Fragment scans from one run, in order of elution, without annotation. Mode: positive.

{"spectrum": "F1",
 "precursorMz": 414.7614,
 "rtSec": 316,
 "peak_list": [[177.1077,10],[210.1445,11],[223.0929,10],[271.1514,15],[274.9138,100],[275.9133,22],[276.9124,23],[293.0770,13],[333.1671,11],[343.0154,16],[344.9929,63],[345.9942,29],[346.9914,11],[350.1004,31],[351.1060,12],[361.0246,51],[363.0035,19],[377.1575,17],[378.0955,19],[379.0343,15],[379.1347,14],[379.1738,11]]}

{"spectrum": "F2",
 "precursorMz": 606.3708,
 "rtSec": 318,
 "peak_list": [[133.0805,51],[177.1073,100],[221.1345,37],[239.1450,98],[243.1202,56],[250.1370,23],[283.1728,51],[287.1465,45],[294.1637,22],[295.1422,53],[303.0855,37],[316.1772,32],[327.1996,42],[331.1727,65],[371.2271,43],[375.0998,36],[375.2027,41],[415.2528,29],[419.2241,32],[459.2815,26],[589.3405,44],[589.8453,26]]}

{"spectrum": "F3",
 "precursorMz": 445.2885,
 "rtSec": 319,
 "peak_list": [[133.0800,53],[172.1272,49],[177.1067,44],[210.1440,75],[226.1053,29],[227.1366,43],[228.1545,49],[283.1338,30],[285.0627,33],[310.1593,29],[317.1459,30],[337.2115,100],[343.1882,30],[355.2216,91],[361.1666,35],[373.2324,37],[377.1596,28],[407.1670,36],[409.1844,47],[427.1732,26],[427.2807,67],[445.2888,46]]}

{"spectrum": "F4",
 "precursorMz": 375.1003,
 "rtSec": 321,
 "peak_list": [[160.0708,5],[185.0662,4],[186.0731,2],[187.0822,100],[188.0851,13],[201.0977,25],[202.1015,4],[295.1415,39],[296.1445,9]]}

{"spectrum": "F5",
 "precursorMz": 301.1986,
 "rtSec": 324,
 "peak_list": [[119.0800,31],[125.0541,40],[131.0797,74],[135.0748,48],[137.0901,27],[139.0695,34],[145.0960,66],[147.0746,47],[149.0910,80],[157.0959,26],[159.0753,58],[159.1118,58],[163.1062,29],[173.0918,49],[173.1276,34],[177.0866,100],[177.1227,28],[187.1442,62],[191.1018,43],[197.1282,26],[215.1393,93],[233.1499,76]]}

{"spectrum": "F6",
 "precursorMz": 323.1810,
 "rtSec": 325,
 "peak_list": [[165.1209,23],[167.0287,24],[175.1063,23],[183.1108,42],[184.0575,23],[185.1282,33],[191.1023,24],[198.9498,33],[199.0803,22],[199.1440,21],[201.0427,22],[201.0863,25],[207.1119,22],[215.0410,74],[219.1339,30],[239.0639,21],[243.1346,27],[276.0993,100],[279.0925,40],[293.1252,22],[304.1166,53],[323.1797,59]]}

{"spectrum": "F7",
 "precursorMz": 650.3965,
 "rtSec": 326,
 "peak_list": [[133.0801,41],[177.1070,32],[184.1646,36],[185.1621,13],[195.1188,15],[221.1347,31],[239.1448,20],[283.1714,44],[287.2310,100],[288.2331,41],[300.2006,15],[310.1570,36],[311.1596,22],[326.1564,14],[327.1984,26],[371.2271,23],[377.1288,18],[415.2543,15],[602.4263,17],[634.3699,15],[639.6331,32],[648.3810,16]]}

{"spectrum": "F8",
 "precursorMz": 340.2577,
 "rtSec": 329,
 "peak_list": [[154.1173,9],[155.1018,9],[164.1401,7],[171.1437,8],[172.1280,10],[182.1488,27],[209.1603,15],[210.1447,62],[211.1481,7],[213.1737,61],[218.1666,9],[226.1879,6],[227.1717,100],[228.1736,5],[260.0894,5],[261.1451,4],[276.7256,30],[277.1390,4],[277.2270,8],[325.2896,6],[326.2794,19],[327.2825,6]]}

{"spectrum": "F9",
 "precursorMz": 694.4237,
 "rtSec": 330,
 "peak_list": [[133.0800,61],[172.1268,18],[177.1081,59],[195.1205,21],[199.0927,16],[221.1336,19],[239.1454,19],[283.1737,25],[287.1453,29],[287.2307,15],[313.1643,16],[327.2009,29],[331.1728,19],[371.2261,15],[419.2305,15],[432.2767,17],[459.2799,17],[601.8983,19],[620.9090,16],[677.3967,26],[679.5146,100],[680.5150,54]]}

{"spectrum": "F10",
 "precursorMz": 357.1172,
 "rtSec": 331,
 "peak_list": [[153.0503,3],[177.0497,3],[181.0449,9],[197.1496,7],[205.0457,3],[215.1609,3],[233.0422,2],[237.0714,3],[238.2130,30],[239.2167,5],[242.0782,3],[254.2085,100],[255.2125,18],[256.2244,85],[257.2278,12],[287.1429,3]]}

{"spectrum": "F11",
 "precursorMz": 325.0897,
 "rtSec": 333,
 "peak_list": [[157.0958,29],[159.1109,38],[161.0905,27],[169.0977,25],[169.1162,33],[173.1272,39],[180.9400,74],[191.1022,27],[196.9344,56],[198.9517,83],[214.9443,50],[215.1022,32],[216.9609,59],[220.0559,60],[223.1061,25],[226.1773,35],[231.1320,34],[232.9561,37],[245.1169,33],[253.0833,27],[279.0925,37],[323.1818,100]]}

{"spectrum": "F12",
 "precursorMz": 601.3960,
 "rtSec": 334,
 "peak_list": [[135.0746,6],[145.0960,5],[173.1280,7],[177.0867,10],[183.0968,5],[187.1439,20],[191.1022,9],[191.1387,8],[195.0977,5],[197.1282,8],[205.1547,13],[215.1391,39],[216.1423,7],[233.1501,100],[234.1535,16],[251.1612,69],[252.1646,11],[265.1772,33],[266.1812,5],[283.1882,43],[284.1916,9],[323.1809,7]]}

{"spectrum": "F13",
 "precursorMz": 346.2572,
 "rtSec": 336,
 "peak_list": [[131.0805,43],[133.0946,42],[145.0943,39],[147.0767,43],[155.1020,72],[157.0959,49],[159.0752,48],[159.1114,70],[163.0685,100],[173.1257,38],[175.1071,58],[176.1118,47],[182.1495,51],[183.1113,67],[187.1436,84],[197.1278,46],[199.1071,48],[217.1196,49],[227.1958,61],[245.1140,60],[245.1512,38],[276.8918,44]]}

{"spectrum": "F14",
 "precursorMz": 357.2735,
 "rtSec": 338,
 "peak_list": [[196.1653,5],[197.1491,6],[205.0444,3],[236.1966,2],[238.2133,6],[254.2086,100],[255.2116,16],[256.2240,19],[257.2277,3]]}

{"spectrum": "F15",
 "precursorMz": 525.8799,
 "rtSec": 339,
 "peak_list": [[133.0807,28],[177.1081,51],[183.0958,23],[225.0417,26],[341.2422,43],[389.9473,29],[444.8336,25],[453.3424,48],[453.8339,52],[454.3320,37],[482.2677,31],[483.2737,27],[500.2831,35],[506.2443,34],[507.2821,69],[507.3166,40],[508.9881,23],[516.8780,48],[517.3710,52],[518.3782,25],[521.0963,24],[525.8807,100]]}

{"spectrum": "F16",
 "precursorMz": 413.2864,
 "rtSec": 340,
 "peak_list": [[133.0792,35],[169.9986,35],[240.0773,79],[254.0945,37],[268.2108,33],[274.9133,97],[275.9157,78],[276.9102,33],[282.1465,100],[286.8767,64],[304.8887,44],[310.1566,35],[328.1657,34],[329.1383,34],[329.1717,39],[331.7443,45],[333.1625,34],[335.1633,31],[344.9928,72],[361.0225,53],[369.1965,33],[377.1602,31]]}

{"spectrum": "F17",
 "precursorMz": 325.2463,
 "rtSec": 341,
 "peak_list": [[137.0905,8],[154.1177,56],[159.1117,13],[163.1064,7],[171.1447,17],[180.9393,69],[187.1068,8],[196.9343,35],[198.9505,100],[199.9492,15],[200.9490,8],[205.0477,10],[214.9458,19],[215.9453,10],[216.9612,51],[217.9621,11],[219.1344,9],[232.9582,12],[233.9606,7],[245.1148,14],[245.1508,8],[279.0903,11]]}

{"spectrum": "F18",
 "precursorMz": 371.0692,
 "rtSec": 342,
 "peak_list": [[165.0866,11],[179.1026,9],[180.0616,19],[185.1271,9],[191.1021,11],[205.1201,9],[211.0598,9],[213.1252,9],[215.1030,10],[215.1400,9],[224.1149,8],[227.1402,10],[241.1524,9],[243.1333,11],[245.1516,10],[283.1316,13],[289.0955,14],[289.1423,9],[291.1106,100],[292.1144,24],[293.0880,20],[315.1220,11]]}

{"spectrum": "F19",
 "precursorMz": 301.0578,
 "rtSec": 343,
 "peak_list": [[121.0227,68],[131.0796,52],[145.0967,33],[159.1111,56],[161.1264,37],[173.1267,42],[177.0857,37],[180.0605,38],[180.9388,67],[182.9177,37],[189.1234,66],[193.1190,45],[196.9358,83],[198.9142,30],[198.9306,51],[198.9511,85],[211.0595,33],[214.9454,100],[232.9572,56],[252.1724,34],[284.1998,29],[285.1095,30]]}

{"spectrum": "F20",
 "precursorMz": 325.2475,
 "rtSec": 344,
 "peak_list": [[137.0908,8],[154.1172,100],[155.1210,9],[157.0452,8],[171.1120,6],[171.1443,30],[175.1061,6],[180.9389,51],[196.9343,19],[198.9323,6],[198.9500,47],[200.9474,6],[205.0812,8],[205.1190,6],[214.9452,10],[216.9614,26],[217.1183,7],[218.9571,6],[232.9573,12],[233.0788,11],[237.1102,7],[279.0916,10]]}

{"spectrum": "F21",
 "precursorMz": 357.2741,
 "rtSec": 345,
 "peak_list": [[155.1010,3],[159.1116,2],[165.0853,3],[173.1276,3],[177.1228,4],[185.0660,13],[185.1270,3],[186.0705,7],[191.1003,4],[238.2130,62],[239.1395,3],[239.2164,13],[245.1168,3],[253.1016,3],[254.2084,100],[255.2119,20],[256.2242,44],[257.2270,9],[263.1054,2],[279.1104,10],[280.1134,13],[281.1154,3]]}

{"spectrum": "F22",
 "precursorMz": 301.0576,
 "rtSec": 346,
 "peak_list": [[189.1225,32],[205.1179,13],[217.1197,18],[217.9533,16],[219.1351,21],[223.1297,18],[237.0727,18],[239.2330,25],[245.1147,14],[247.2387,15],[249.1087,20],[251.1243,21],[251.1595,15],[257.2448,100],[258.2490,20],[263.1259,23],[265.1398,18],[265.1775,14],[282.2766,18],[283.1548,14],[283.1850,16],[283.2612,34]]}

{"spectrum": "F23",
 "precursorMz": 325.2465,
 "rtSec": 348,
 "peak_list": [[143.0804,8],[151.1061,8],[154.1172,100],[159.0741,8],[159.1104,9],[161.1278,9],[171.1448,15],[177.1220,9],[180.9395,20],[187.1065,12],[196.9354,11],[198.9493,11],[201.1222,8],[203.1032,8],[213.1227,8],[216.9595,12],[219.1327,10],[227.1405,8],[233.0775,10],[241.1200,10],[246.0485,17],[259.1299,9]]}

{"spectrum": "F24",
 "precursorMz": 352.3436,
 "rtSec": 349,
 "peak_list": [[145.0968,12],[154.1173,9],[155.1012,12],[158.0992,9],[168.1324,10],[183.1124,11],[185.1277,12],[187.1089,10],[189.1222,10],[189.1580,10],[203.0670,12],[213.1235,9],[215.1396,11],[217.1209,11],[227.1396,12],[227.1968,11],[252.1926,75],[253.1964,11],[254.2094,100],[259.1647,11],[270.1186,15],[309.1453,9]]}

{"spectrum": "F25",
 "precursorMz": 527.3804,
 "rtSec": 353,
 "peak_list": [[154.1175,47],[171.1438,100],[172.1274,21],[179.1029,18],[225.0727,20],[233.1507,20],[257.2458,20],[271.0589,20],[285.0845,18],[291.0856,20],[295.1652,18],[311.1640,29],[311.2321,22],[315.1570,22],[325.1419,20],[327.2236,18],[333.1678,19],[357.1413,22],[451.1956,20],[495.1586,18],[507.3169,34],[521.0923,21]]}

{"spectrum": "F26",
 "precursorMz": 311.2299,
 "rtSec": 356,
 "peak_list": [[111.0389,35],[147.1123,55],[149.0183,68],[149.1275,39],[154.1163,42],[163.0699,33],[171.1132,32],[173.1285,35],[184.0548,35],[184.1657,77],[199.1058,32],[203.1012,44],[203.1380,39],[210.0701,35],[212.8649,35],[223.1079,58],[231.1345,34],[233.1140,38],[233.1497,62],[235.0751,38],[266.2098,100],[267.2123,40]]}

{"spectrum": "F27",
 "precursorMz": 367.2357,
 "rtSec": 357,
 "peak_list": [[176.1386,10],[190.0813,3],[194.0926,4],[195.0979,4],[196.1068,4],[207.1003,6],[208.1073,4],[236.1403,4],[238.1431,16],[239.1469,6],[244.1531,12],[248.1395,3],[261.1487,8],[262.1541,4],[264.1723,10],[265.1757,3],[276.1725,20],[277.1751,3],[292.1907,9],[307.2149,17],[308.2199,3],[367.2367,100]]}

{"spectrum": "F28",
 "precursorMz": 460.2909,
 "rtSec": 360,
 "peak_list": [[195.0714,11],[197.1256,11],[199.1086,14],[207.0970,13],[210.1046,14],[222.1446,11],[236.1457,43],[256.0819,11],[269.1139,13],[279.0831,20],[304.0781,15],[307.0547,12],[307.0936,13],[309.1218,100],[309.1472,18],[310.1245,13],[329.1736,16],[341.0645,12],[357.2061,12],[379.2221,12],[389.0766,11],[393.2082,12]]}

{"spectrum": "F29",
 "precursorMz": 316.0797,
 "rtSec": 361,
 "peak_list": [[149.0908,30],[150.0491,18],[152.0571,17],[155.0287,38],[169.0119,17],[170.1475,17],[177.0853,26],[177.1228,20],[181.0955,19],[183.1119,20],[187.1063,20],[189.0507,18],[193.0982,17],[195.9910,56],[196.0711,42],[197.1286,18],[198.1435,19],[213.0863,20],[223.1079,18],[224.0662,100],[227.1371,19],[256.2630,18]]}

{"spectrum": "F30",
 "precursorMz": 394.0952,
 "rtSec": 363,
 "peak_list": [[141.9535,16],[147.1110,17],[149.0185,100],[165.1220,27],[178.0026,16],[179.1014,16],[183.1330,34],[185.0059,16],[194.1097,33],[200.1596,33],[222.1425,76],[223.1446,25],[239.1391,17],[243.1357,19],[247.1279,17],[252.0764,18],[253.1539,19],[257.0848,18],[267.1326,17],[279.2153,19],[285.1462,16],[309.1486,20]]}

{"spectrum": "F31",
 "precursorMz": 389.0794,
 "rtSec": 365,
 "peak_list": [[135.0395,2],[149.0184,9],[163.0692,3],[200.0530,4],[201.0609,10],[201.1218,2],[213.1219,2],[215.0777,10],[216.0800,2],[217.1184,2],[222.1427,4],[248.0935,3],[253.0718,2],[260.0913,5],[264.0991,5],[276.0864,9],[279.1097,3],[291.1103,100],[292.1140,22],[293.1169,4],[309.1206,3],[311.1621,3]]}

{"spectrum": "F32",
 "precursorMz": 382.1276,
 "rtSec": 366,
 "peak_list": [[159.1125,7],[173.0904,5],[190.0815,21],[190.1543,12],[201.0607,8],[205.0820,9],[212.0671,6],[215.0774,6],[217.1193,5],[240.0623,18],[260.0921,6],[264.1019,7],[274.9120,6],[276.0880,8],[291.1107,100],[292.1134,19],[303.1110,43],[304.1148,8],[308.1995,10],[309.1086,23],[336.1237,7],[337.1224,6]]}

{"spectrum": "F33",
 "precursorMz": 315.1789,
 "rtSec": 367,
 "peak_list": [[118.0820,50],[121.0964,69],[135.0737,50],[145.0961,71],[147.1125,69],[155.1008,93],[157.0951,72],[159.1113,50],[165.1217,52],[170.1487,87],[177.0870,59],[178.0470,53],[181.1180,59],[185.0914,52],[185.1273,66],[189.1225,54],[198.1453,100],[199.1451,62],[200.1611,56],[207.1333,50],[215.1384,50],[273.0946,51]]}

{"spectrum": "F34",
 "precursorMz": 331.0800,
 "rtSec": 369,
 "peak_list": [[149.1278,58],[155.1027,68],[159.1120,62],[161.1277,60],[163.0709,43],[163.1079,33],[169.0971,36],[171.1136,40],[175.1064,33],[181.0455,100],[182.1034,38],[184.9077,57],[187.1431,45],[191.1393,37],[195.0975,30],[221.1494,30],[227.1386,48],[241.1213,32],[253.0841,32],[254.0766,35],[256.1181,35],[328.2253,46]]}

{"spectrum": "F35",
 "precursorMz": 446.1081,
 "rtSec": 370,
 "peak_list": [[118.0804,99],[139.0340,87],[149.9352,43],[171.1115,68],[181.0842,46],[183.0303,46],[205.1164,49],[210.1464,58],[211.1458,49],[230.1260,45],[231.0976,45],[234.1411,100],[235.1436,41],[257.0592,43],[267.0821,52],[273.0982,46],[297.1821,57],[336.1665,48],[336.2262,45],[339.1911,55],[343.1864,44],[383.1485,41]]}

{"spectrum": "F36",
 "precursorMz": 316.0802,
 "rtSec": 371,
 "peak_list": [[133.0948,11],[145.0968,17],[155.0288,100],[155.1010,11],[156.0310,22],[161.0900,10],[165.1230,12],[172.1261,11],[175.1080,12],[177.1218,11],[179.1400,14],[181.0954,11],[185.1284,15],[189.1225,24],[197.1272,14],[199.1064,12],[200.1589,20],[209.0910,15],[210.0733,26],[227.1026,14],[253.1187,12],[298.2136,17]]}

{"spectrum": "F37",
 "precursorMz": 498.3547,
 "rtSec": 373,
 "peak_list": [[140.1010,7],[153.1335,4],[154.1175,43],[155.1008,5],[155.1217,4],[157.0805,4],[157.1276,25],[168.1347,6],[171.1443,100],[172.1287,6],[172.1479,10],[173.0750,6],[289.2242,6],[291.2055,10],[307.2358,16],[308.2206,4],[308.2402,8],[309.2162,20],[311.2307,12],[323.2313,7],[325.2469,11],[327.2272,8]]}

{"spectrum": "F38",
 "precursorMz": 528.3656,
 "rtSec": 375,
 "peak_list": [[140.1013,5],[152.1005,4],[154.1175,53],[155.1217,8],[171.1446,100],[172.1280,8],[172.1469,19],[177.0865,5],[195.1436,12],[236.1466,5],[256.8256,6],[305.2198,20],[306.2091,7],[309.2168,8],[323.2308,56],[324.2130,9],[324.2367,11],[338.2288,5],[341.2420,49],[342.2437,5],[402.2057,10],[521.0909,6]]}

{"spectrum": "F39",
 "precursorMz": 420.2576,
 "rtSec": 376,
 "peak_list": [[121.0597,100],[147.0754,52],[155.1010,48],[165.0869,61],[180.0193,48],[187.1082,47],[195.1333,59],[207.1702,86],[217.1147,51],[234.1430,47],[249.1224,57],[257.1499,57],[273.1424,54],[279.1336,70],[295.1679,58],[301.0706,48],[301.1439,49],[309.1259,56],[313.2086,48],[339.1595,52],[341.1723,50],[360.1230,45]]}

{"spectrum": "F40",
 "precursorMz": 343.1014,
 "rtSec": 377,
 "peak_list": [[155.1013,28],[172.1279,76],[178.1178,42],[217.9529,39],[235.1651,23],[263.1608,22],[275.1978,21],[277.1586,40],[287.2007,24],[291.1567,21],[291.1926,34],[293.2089,22],[295.1707,100],[296.1746,26],[305.1699,19],[305.2089,24],[310.2383,32],[325.1615,26],[325.2903,87],[326.2926,44],[327.1981,28],[341.2834,21]]}

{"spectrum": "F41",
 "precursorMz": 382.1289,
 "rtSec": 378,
 "peak_list": [[169.0582,13],[177.1228,14],[190.0818,42],[190.1529,15],[200.0311,22],[205.0823,17],[212.1607,21],[240.0621,73],[241.0654,13],[257.1484,16],[263.1018,14],[266.2453,21],[280.0962,15],[282.2407,42],[283.2437,13],[284.2536,44],[303.1112,43],[309.1101,100],[310.1158,20],[336.1205,54],[337.1069,19],[364.1152,14]]}

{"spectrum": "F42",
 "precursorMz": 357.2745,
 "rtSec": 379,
 "peak_list": [[147.0749,12],[154.1166,13],[169.1533,13],[173.1294,15],[175.1430,12],[189.0878,11],[197.1474,19],[209.1279,14],[215.1027,13],[215.1246,20],[219.1673,12],[227.1398,15],[230.1576,11],[233.1486,14],[246.1534,18],[248.1682,13],[254.2081,100],[255.2115,25],[257.1514,18],[259.1635,16],[267.1391,14],[277.1199,12]]}

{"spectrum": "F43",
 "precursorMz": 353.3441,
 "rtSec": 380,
 "peak_list": [[131.0798,15],[135.0743,24],[154.1172,20],[169.0956,17],[175.1071,16],[182.1490,32],[183.1119,19],[189.0862,16],[190.0444,18],[193.0816,24],[195.1118,26],[205.0492,22],[209.0764,19],[211.1424,18],[227.1375,16],[233.1506,18],[254.2083,100],[257.1527,16],[259.0966,20],[271.1295,20],[275.1605,22],[297.1466,23]]}

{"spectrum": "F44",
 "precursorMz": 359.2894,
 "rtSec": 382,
 "peak_list": [[151.1065,3],[155.1021,3],[187.0921,4],[197.1488,5],[209.0767,4],[210.1821,4],[213.1225,5],[215.1248,7],[233.1292,3],[236.1975,24],[237.0724,4],[237.1994,5],[238.2136,100],[239.2155,20],[241.1202,3],[254.2084,65],[255.2107,12],[256.2242,71],[257.2282,11],[263.1033,4],[266.2098,4],[315.1842,4]]}

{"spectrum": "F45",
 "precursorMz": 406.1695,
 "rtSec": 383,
 "peak_list": [[155.9805,17],[184.0146,16],[187.1068,15],[194.1106,27],[205.0445,14],[205.1159,16],[209.0774,23],[210.0789,17],[211.1062,17],[215.1015,18],[234.1430,100],[235.1455,22],[237.0722,30],[240.0756,18],[243.1326,19],[254.0923,20],[269.1036,18],[281.1183,19],[282.2426,15],[300.2536,15],[329.1715,15],[357.1149,31]]}

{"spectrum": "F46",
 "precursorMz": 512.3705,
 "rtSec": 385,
 "peak_list": [[154.1176,59],[155.1207,7],[170.1145,4],[171.1445,100],[172.1283,6],[172.1474,7],[192.9565,3],[202.9534,5],[215.9737,5],[305.2210,9],[306.2053,4],[308.2198,6],[323.2309,27],[324.2298,4],[325.2466,25],[326.2498,4],[341.2418,14],[342.2453,4],[387.1641,12],[388.1670,4],[405.1729,5],[457.2435,4]]}

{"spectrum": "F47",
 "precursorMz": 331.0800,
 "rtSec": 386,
 "peak_list": [[119.0786,42],[131.0799,35],[155.0814,39],[166.8964,100],[167.1387,41],[168.8950,40],[171.1124,53],[173.0901,41],[173.1278,37],[184.9066,73],[185.1267,54],[187.1429,38],[190.9298,38],[194.1046,36],[211.1443,66],[212.1604,54],[212.1977,49],[215.1398,46],[242.2094,63],[273.1472,41],[281.1530,36],[290.1150,46]]}

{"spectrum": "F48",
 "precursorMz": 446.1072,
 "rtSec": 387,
 "peak_list": [[135.1117,19],[139.0330,100],[149.0186,18],[149.9355,28],[161.0917,16],[163.0342,19],[165.0866,21],[180.0613,19],[194.1139,27],[207.0610,49],[207.0959,19],[208.0493,16],[212.0865,20],[212.1955,49],[217.1165,20],[221.0792,17],[222.0817,19],[267.0988,18],[287.0851,17],[299.1460,22],[317.0528,16],[443.1877,30]]}

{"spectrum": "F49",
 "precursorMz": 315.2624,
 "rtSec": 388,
 "peak_list": [[155.1379,10],[212.1969,100],[213.2003,15]]}

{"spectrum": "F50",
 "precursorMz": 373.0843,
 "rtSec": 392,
 "peak_list": [[157.0716,5],[184.0586,6],[185.0664,63],[186.0698,8],[193.0816,3],[199.0828,17],[200.0867,3],[225.0872,3],[266.1152,4],[278.1029,2],[293.1261,100],[294.1293,21],[295.1330,4]]}

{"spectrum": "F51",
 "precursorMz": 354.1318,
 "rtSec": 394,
 "peak_list": [[145.0956,10],[154.1174,38],[157.0950,9],[171.1448,7],[181.0961,8],[182.1502,10],[183.1118,10],[193.0816,65],[194.0842,10],[197.1490,8],[213.1226,10],[221.0775,24],[231.1695,7],[245.1494,8],[254.2085,100],[255.1345,9],[255.2126,10],[259.1305,10],[259.1658,13],[265.0695,8],[271.1700,9],[293.1252,8]]}

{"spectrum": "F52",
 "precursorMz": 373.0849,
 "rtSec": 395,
 "peak_list": [[155.0287,26],[157.0705,6],[159.1121,4],[160.0346,11],[171.1130,5],[183.1331,5],[185.0662,60],[186.0679,6],[189.0152,4],[193.0447,6],[193.0806,6],[195.0728,4],[197.1251,4],[199.0828,13],[203.0295,5],[245.1510,4],[247.1403,6],[281.1146,5],[293.1261,100],[294.1291,37],[295.1663,4],[295.1911,13]]}

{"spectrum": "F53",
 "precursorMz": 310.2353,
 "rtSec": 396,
 "peak_list": [[170.1122,5],[175.1432,5],[205.1022,5],[212.1969,100],[231.1352,6],[247.2017,5],[259.2032,6],[272.8763,5],[273.1660,6],[275.1989,12],[277.1762,5],[277.2133,15],[279.1579,9],[279.2298,16],[291.1924,9],[292.2246,9],[293.1712,6],[293.2092,11],[295.1537,5],[295.2237,7],[307.1053,6],[308.2182,10]]}

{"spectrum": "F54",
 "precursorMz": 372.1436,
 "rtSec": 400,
 "peak_list": [[127.0330,3],[134.0544,2],[155.0286,100],[156.0322,9],[193.0813,16],[221.0768,3],[239.0884,18],[240.0907,3]]}

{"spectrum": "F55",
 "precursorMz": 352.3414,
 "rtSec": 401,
 "peak_list": [[145.0953,13],[155.1007,11],[159.1115,12],[171.1117,9],[173.1261,8],[185.0912,11],[187.1431,10],[192.0729,10],[193.0813,100],[194.0846,12],[205.0815,19],[215.1007,9],[221.0768,27],[222.0829,9],[227.1951,10],[239.1396,9],[243.1358,9],[243.1711,12],[246.1589,10],[257.1866,9],[277.0938,20],[283.1676,9]]}

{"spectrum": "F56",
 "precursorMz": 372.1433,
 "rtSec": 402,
 "peak_list": [[127.0332,3],[155.0286,100],[156.0322,8],[193.0811,12],[221.0772,2],[239.0879,20],[240.0917,2]]}

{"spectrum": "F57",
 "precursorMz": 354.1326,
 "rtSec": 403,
 "peak_list": [[133.0966,15],[137.0914,32],[145.0939,22],[151.0330,14],[157.0955,19],[159.1122,18],[170.1124,16],[187.1064,15],[193.0812,100],[194.1125,15],[199.1459,14],[201.1245,14],[203.1379,16],[211.1082,17],[213.1603,16],[221.0768,25],[225.1583,15],[238.2134,20],[245.1504,14],[259.1666,17],[277.2124,13],[352.2451,17]]}

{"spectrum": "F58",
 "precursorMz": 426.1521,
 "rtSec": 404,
 "peak_list": [[129.0467,28],[131.9239,32],[142.0020,27],[154.1175,53],[169.9966,39],[170.1131,30],[171.1438,45],[182.0172,25],[188.0622,27],[225.0408,26],[226.1767,26],[227.1399,26],[261.0707,100],[267.1703,34],[277.0942,35],[295.1908,51],[296.0651,25],[307.1074,34],[308.1099,27],[310.1578,33],[324.2517,34],[340.9952,27]]}

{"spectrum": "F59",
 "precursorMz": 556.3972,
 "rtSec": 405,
 "peak_list": [[154.1173,40],[165.0857,7],[171.1437,100],[172.1288,6],[172.1474,13],[199.1757,9],[223.0613,9],[293.0632,12],[305.2219,12],[306.2049,6],[323.2306,23],[324.2295,8],[325.2433,8],[333.2513,17],[339.1857,7],[341.2428,20],[351.2615,13],[352.2479,11],[369.2731,19],[373.0225,6],[387.1631,24],[405.1745,8]]}

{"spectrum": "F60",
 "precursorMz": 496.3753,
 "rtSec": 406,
 "peak_list": [[154.1175,37],[155.1021,3],[155.1194,2],[171.1122,2],[171.1441,100],[172.1470,9],[182.1489,3],[307.2377,5],[308.2217,7],[309.2233,3],[311.1607,2],[325.2468,25],[326.2501,6]]}

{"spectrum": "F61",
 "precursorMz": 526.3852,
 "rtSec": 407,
 "peak_list": [[154.1179,42],[168.1331,18],[170.1129,14],[171.1443,100],[172.1285,9],[182.1491,20],[185.1599,9],[199.1761,35],[225.0401,10],[236.1455,17],[291.2041,9],[309.1437,10],[311.2303,12],[320.2167,11],[331.1508,12],[336.2678,11],[337.2475,18],[339.2640,25],[355.2579,11],[413.1071,9],[441.8034,9],[485.1203,10]]}

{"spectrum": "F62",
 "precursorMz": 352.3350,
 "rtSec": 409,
 "peak_list": [[157.1350,3],[171.1506,5],[175.1461,2],[185.1673,3],[199.1825,4],[203.1769,3],[213.1993,4],[227.2163,4],[241.2317,4],[255.2476,3],[259.2418,3],[309.2949,8],[311.3106,91],[312.3140,23],[313.3143,3],[329.3221,100],[330.3242,23],[331.3229,4],[339.2332,3],[347.3328,3],[350.2284,4],[352.3383,37]]}

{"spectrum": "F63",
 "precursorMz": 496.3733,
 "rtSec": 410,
 "peak_list": [[141.0831,5],[154.1166,45],[170.1116,7],[171.1443,100],[172.1468,21],[182.9258,4],[210.1031,5],[212.0436,5],[225.0406,6],[231.1325,4],[235.1270,4],[305.1685,8],[307.2350,7],[308.2193,11],[325.2469,43],[326.2495,11],[332.1302,5],[336.1389,5],[339.1947,4],[407.1590,5],[423.2488,5],[441.8008,5]]}

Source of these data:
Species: Aspergillus fumigatus
Instrument: impact II
This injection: medium: AF6; strain: CBS144.89
Project: Aspergillus fumigatus CBS144.89 in different media
